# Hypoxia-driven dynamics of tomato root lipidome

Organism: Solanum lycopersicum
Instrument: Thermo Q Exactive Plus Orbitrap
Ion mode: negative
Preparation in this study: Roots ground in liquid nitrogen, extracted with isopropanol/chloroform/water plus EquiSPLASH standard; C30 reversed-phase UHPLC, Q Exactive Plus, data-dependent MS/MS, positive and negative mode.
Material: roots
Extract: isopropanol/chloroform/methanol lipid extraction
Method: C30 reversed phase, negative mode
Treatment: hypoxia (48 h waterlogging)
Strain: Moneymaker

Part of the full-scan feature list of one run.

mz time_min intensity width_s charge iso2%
116.9194 15.43 5.2e5 2 - -
113.9874 15.43 4.8e5 6 - -
112.9446 15.43 1.5e5 7 - -
197.9623 15.43 1.1e5 16 - -
158.9895 15.43 9.5e4 2 - -
294.9500 15.43 8.6e4 14 - -
160.9781 15.43 8.3e4 22 - -
117.9348 15.44 4.1e5 4 - -
134.8933 15.46 2.7e5 14 - -
341.8570 15.46 1.0e5 14 - -
342.8547 15.47 1.2e5 15 - -
261.9139 15.47 1.0e5 15 - -
258.9005 15.48 3.3e5 11 - -
113.9247 15.48 2.6e5 12 - -
117.9349 15.50 3.9e5 5 - -
112.9798 15.50 1.7e5 7 - -
200.8580 15.50 1.2e5 11 - -
259.9004 15.50 8.1e4 11 - -
113.9874 15.51 5.5e5 5 - -
117.9349 15.53 4.2e5 4 - -
844.6067 15.53 3.9e5 10 1 14
117.9176 15.53 1.6e5 14 - -
121.0280 15.53 1.5e5 46 - -
699.4968 15.53 6.8e4 36 1 -
117.0178 15.54 5.6e5 4 - -
159.0651 15.54 5.0e5 4 - -
128.0339 15.54 2.2e5 5 - -
129.0179 15.54 1.9e5 4 - -
138.0183 15.54 1.4e5 126 - -
158.9896 15.54 1.4e5 12 - -
145.0857 15.54 1.3e5 16 - -
137.0231 15.54 1.3e5 4 - -
129.0543 15.54 1.1e5 853 - -
131.0700 15.54 1.1e5 15 - -
279.0720 15.54 1.0e5 5 - -
201.1124 15.54 8.8e4 4 - -
271.0158 15.54 8.7e4 15 - -
128.9271 15.54 6.4e4 4 - -
116.0338 15.56 6.3e4 6 - -
103.0385 15.63 1.1e5 12 - -
956.6742 15.63 3.0e5 11 1 21
117.9348 15.64 3.3e5 7 - -
749.5333 15.64 1.9e5 13 1 14
738.5063 15.66 5.8e4 12 - -
112.9449 15.71 1.4e5 7 - -
113.0240 15.71 7.7e4 4 - -
930.6588 15.72 1.0e5 11 1 -
117.9348 15.73 2.8e5 3 - -
113.0228 15.74 1.7e5 3 - -
768.5544 15.75 2.9e5 11 1 13
521.3398 15.75 5.8e4 12 - -
127.0386 15.75 5.8e4 7 - -
113.9874 15.81 5.1e5 5 - -
117.9348 15.81 4.9e5 6 - -
117.9176 15.81 2.2e5 20 - -
112.9457 15.81 1.6e5 8 - -
173.9251 15.81 1.1e5 47 - -
158.9896 15.81 1.1e5 33 - -
143.0701 15.81 6.4e4 542 - -
113.9247 15.83 3.2e5 20 - -
113.0234 15.84 1.9e5 7 - -
160.8914 15.87 6.6e4 12 - -
113.0224 15.88 1.9e5 3 - -
112.9802 15.88 1.6e5 19 - -
112.9444 15.88 1.3e5 6 - -
113.9874 15.88 5.6e5 8 - -
117.9348 15.88 5.1e5 4 - -
142.9277 15.88 3.3e5 15 - -
775.5496 15.88 5.8e4 13 - -
100.9244 15.92 1.8e5 41 - -
845.6099 15.92 1.4e5 14 - -
844.6066 15.95 2.5e5 12 - -
112.9802 15.95 1.7e5 25 - -
145.0493 15.95 2.3e5 62 - -
113.0228 15.95 1.9e5 8 - -
738.5498 15.95 6.9e4 12 1 -
112.9454 16.00 1.6e5 9 - -
826.5600 16.00 7.7e4 13 1 -
666.5288 16.00 7.1e4 11 1 -
598.5412 16.00 6.2e4 11 - -
856.6065 16.02 1.8e5 13 - -
113.9874 16.07 5.2e5 4 - -
857.6099 16.07 1.2e5 9 - -
756.5546 16.07 1.2e5 12 1 -
832.6069 16.08 3.0e5 12 1 15
117.9176 16.08 1.9e5 11 - -
801.5730 16.09 1.6e5 12 1 15
113.0228 16.12 2.1e5 6 - -
112.9442 16.14 1.2e5 7 - -
117.9348 16.15 5.5e5 4 - -
117.9176 16.15 2.0e5 7 - -
112.9803 16.15 1.8e5 20 - -
189.9202 16.19 5.6e5 122 - -
113.9874 16.19 5.3e5 9 - -
113.9247 16.19 3.5e5 19 - -
112.9457 16.19 1.7e5 21 - -
121.0280 16.19 1.6e5 64 - -
815.5633 16.21 2.9e5 13 1 -
535.4151 16.21 1.3e5 8 1 -
330.8566 16.21 6.6e4 35 - -
